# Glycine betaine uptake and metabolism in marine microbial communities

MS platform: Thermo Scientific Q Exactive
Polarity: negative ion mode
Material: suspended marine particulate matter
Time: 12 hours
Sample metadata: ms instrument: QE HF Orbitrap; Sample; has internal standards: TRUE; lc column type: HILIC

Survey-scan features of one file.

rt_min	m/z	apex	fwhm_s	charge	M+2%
2.73	133.0395	1.7e5	7	-	-
2.74	80.0105	1.4e5	26	-	-
2.75	85.0283	3.6e5	33	-	-
2.75	134.8936	2.4e5	5	-	-
2.75	74.9926	1.6e5	31	-	-
2.75	72.9919	1.6e5	8	-	-
2.78	90.9701	1.6e5	37	-	-
2.80	61.0171	6.3e5	6	-	-
2.80	92.0494	1.5e5	33	-	-
2.80	154.9976	1.0e5	9	-	-
2.81	80.9155	1.5e5	4	-	-
2.83	227.9498	2.2e5	20	-	-
2.83	193.0500	1.5e5	5	-	-
2.84	61.0270	2.9e5	23	-	-
2.86	228.9316	1.8e5	9	-	-
2.86	118.9256	8.7e4	14	-	-
2.87	118.0399	2.8e5	6	-	-
2.87	148.0506	2.6e5	5	-	-
2.87	95.9789	1.3e5	9	-	-
2.87	117.0909	9.3e4	7	-	-
2.89	102.0548	1.3e5	21	-	-
2.90	63.9994	1.8e5	8	-	-
2.90	112.9844	8.7e4	7	-	-
2.92	133.9906	4.9e5	16	-	-
2.94	337.9061	1.1e6	59	-	-
2.97	239.1126	7.3e4	8	-	-
2.98	339.9041	5.3e5	47	-	-
2.98	116.9333	3.5e5	46	-	-
2.98	123.9009	1.7e5	19	-	-
3.00	87.0439	5.6e5	98	-	-
3.00	60.9564	3.4e5	29	-	-
3.01	132.0556	1.1e6	4	-	-
3.01	120.0555	8.0e5	5	-	-
3.01	111.0552	7.0e5	4	-	-
3.01	136.0505	6.7e5	5	-	-
3.01	68.0130	6.7e5	5	-	-
3.01	131.0352	6.6e5	6	-	-
3.01	82.0286	6.5e5	4	-	-
3.01	150.0662	5.8e5	5	-	-
3.01	99.0188	5.8e5	4	-	-
3.01	163.0615	5.6e5	5	-	-
3.01	105.0446	5.4e5	8	-	-
3.01	133.0508	5.1e5	8	-	-
3.01	159.0666	4.9e5	8	-	-
3.01	134.0349	4.9e5	7	-	-
3.01	95.0239	4.8e5	5	-	-
3.01	110.0348	4.7e5	5	-	-
3.01	138.0662	4.5e5	5	-	-
3.01	124.0505	4.3e5	5	-	-
3.01	147.0666	3.6e5	8	-	-
3.01	74.0234	2.5e5	21	-	-
3.01	189.0770	2.4e5	5	-	-
3.01	114.0184	2.2e5	17	-	-
3.01	96.0080	1.4e5	13	-	-
3.01	151.0391	9.3e4	9	-	-
3.03	61.0078	1.5e5	21	-	-
3.03	122.9664	1.5e5	42	-	-
3.04	227.9433	2.2e5	43	-	-
3.04	117.0182	1.0e5	20	-	-
3.07	130.0399	4.9e5	7	-	-
3.07	185.0816	1.8e5	17	-	-
3.07	61.0367	1.5e5	10	-	-
3.09	228.9315	2.0e5	46	-	-
3.09	137.9395	1.5e5	73	-	-
3.09	239.1398	1.2e5	17	-	-
3.10	159.1017	1.4e5	26	-	-
3.12	60.8695	5.7e5	7	-	-
3.12	117.0908	9.2e4	7	-	-
3.13	194.9052	3.3e5	65	-	-
3.13	162.9591	2.2e5	71	-	-
3.15	61.0269	3.0e5	25	-	-
3.15	325.1845	1.3e5	4	-	-
3.16	560.8759	1.5e5	18	-	-
3.18	61.0040	5.3e5	9	-	-
3.20	114.9351	6.4e5	78	-	-
3.20	110.0347	2.0e5	5	-	-
3.20	125.0344	1.8e5	9	-	-
3.20	107.0239	1.5e5	11	-	-
3.20	189.0771	1.0e5	6	-	-
3.21	61.0089	1.8e5	15	-	-
3.23	61.0175	5.3e5	5	-	-
3.23	227.2013	1.5e5	12	-	-
3.23	311.1688	1.4e5	37	-	-
3.23	117.0545	1.2e5	19	-	-
3.24	60.8695	7.1e5	6	-	-
3.29	61.0167	9.5e5	6	-	-
3.29	115.0753	5.2e5	147	-	-
3.29	60.9782	2.8e5	37	-	-
3.30	60.9672	4.7e5	6	-	-
3.30	61.0106	1.6e5	11	-	-
3.30	239.1397	1.4e5	6	-	-
3.32	82.0398	9.5e5	4	-	-
3.32	145.0510	6.9e5	7	-	-
3.32	92.0242	6.8e5	5	-	-
3.32	68.0130	5.2e5	4	-	-
3.32	111.0552	4.2e5	5	-	-
3.32	134.0350	4.1e5	6	-	-
3.32	122.0348	3.2e5	7	-	-
3.32	80.0105	1.6e5	49	-	-
3.33	91.0289	9.0e5	6	-	-
3.35	132.0556	8.5e5	6	-	-
3.35	120.0556	5.8e5	5	-	-
3.35	118.0399	4.9e5	5	-	-
3.35	130.0399	4.6e5	4	-	-
3.35	133.0508	4.3e5	6	-	-
3.35	157.0510	4.0e5	6	-	-
3.35	171.0668	4.0e5	5	-	-
3.35	154.0864	1.3e5	30	-	-
3.35	239.1063	1.1e5	6	-	-
3.37	146.9650	1.3e5	15	-	-
3.38	213.0727	1.8e5	24	-	-
3.38	92.0494	1.3e5	6	-	-
3.38	157.0115	1.2e5	12	-	-
3.38	128.0341	9.7e4	14	-	-
3.40	87.0187	1.2e5	11	-	-
3.44	60.9666	9.6e5	8	-	-
3.44	102.0548	1.3e5	28	-	-
3.44	90.9701	1.1e5	6	-	-
3.46	61.0168	9.9e5	5	-	-
3.46	110.9746	6.1e5	19	-	-
3.46	125.0345	3.9e5	22	-	-
3.47	560.8756	1.6e5	10	-	-
3.49	88.0027	1.8e5	51	-	-
3.49	89.0232	1.2e5	5	-	-
3.52	60.8695	5.5e5	10	-	-
3.52	129.0549	2.5e5	16	-	-
3.52	107.0239	2.1e5	13	-	-
3.54	221.0815	1.6e5	6	-	-
3.54	112.9980	1.6e5	16	-	-
3.55	227.9434	2.1e5	7	-	-
3.55	82.9529	1.7e5	22	-	-
3.55	61.0092	1.5e5	10	-	-
3.55	173.0818	1.1e5	6	-	-
3.58	63.9994	1.9e5	16	-	-
3.60	61.0358	3.8e5	25	-	-
3.60	473.2829	1.0e5	6	-	-
3.63	60.8695	7.1e5	7	-	-
3.63	186.0062	3.1e5	17	-	-
3.63	61.0048	2.8e5	10	-	-
3.64	72.0078	2.2e5	22	-	-
3.64	227.9403	2.1e5	18	-	-
3.64	108.0191	1.6e5	16	-	-
3.64	97.0395	1.6e5	7	-	-
3.64	189.0769	1.2e5	15	-	-
3.64	172.0621	1.2e5	12	-	-
3.69	92.0242	5.2e5	8	-	-
3.69	163.0616	3.3e5	8	-	-
3.69	60.9565	3.2e5	22	-	-
3.69	157.0510	2.5e5	7	-	-
3.69	124.0505	2.5e5	8	-	-
3.69	186.0779	2.2e5	7	-	-
3.69	198.0778	1.4e5	7	-	-
3.69	122.0347	1.3e5	7	-	-
3.69	121.0396	1.2e5	7	-	-
3.71	61.0172	8.8e5	7	-	-
3.71	82.0398	8.3e5	9	-	-
3.71	65.0133	5.9e5	4	-	-
3.71	213.5133	3.2e5	14	-	-
3.71	560.8760	1.9e5	14	-	-
3.71	175.0616	1.5e5	7	-	-
3.71	185.0117	1.2e5	7	-	-
3.72	154.0864	1.5e5	19	-	-
3.72	239.1126	9.8e4	7	-	-
3.75	95.9789	1.5e5	47	-	-
3.78	199.1697	2.8e5	128	-	-
3.78	311.1686	1.2e5	9	-	-
3.80	128.0342	1.3e5	7	-	-
3.83	61.0268	3.3e5	61	-	-
3.85	138.0662	1.9e5	5	-	-
3.85	87.0187	1.0e5	14	-	-
3.86	123.0552	5.5e5	5	-	-
3.86	159.0668	5.4e5	6	-	-
3.86	92.0241	5.1e5	6	-	-
3.86	150.0663	4.6e5	6	-	-
3.86	82.0286	4.4e5	8	-	-
3.86	136.0506	4.4e5	8	-	-
3.86	87.0075	1.6e5	54	-	-
3.88	121.0508	1.1e6	7	-	-
3.88	105.0446	1.0e6	5	-	-
3.88	133.0508	9.7e5	7	-	-
3.88	157.0511	9.0e5	7	-	-
3.88	148.0506	6.7e5	6	-	-
3.88	147.0666	6.3e5	6	-	-
3.88	163.0616	6.1e5	5	-	-
3.88	172.0621	5.8e5	4	-	-
3.88	134.0349	5.5e5	5	-	-
3.88	161.0822	2.9e5	6	-	-
3.91	60.9566	3.4e5	13	-	-
3.91	188.9388	2.0e5	10	-	-
3.92	61.0029	7.7e5	5	-	-
3.92	60.8695	7.2e5	14	-	-
3.92	61.0038	6.1e5	4	-	-
3.92	227.9410	1.9e5	5	-	-
3.92	336.3275	1.3e5	21	-	-
3.95	60.9734	1.5e5	8	-	-
3.97	103.0389	1.8e5	29	-	-
3.99	72.0078	1.5e5	21	-	-
3.99	131.0702	1.3e5	13	-	-
4.00	112.9980	1.8e5	29	-	-
4.00	92.0494	1.5e5	26	-	-
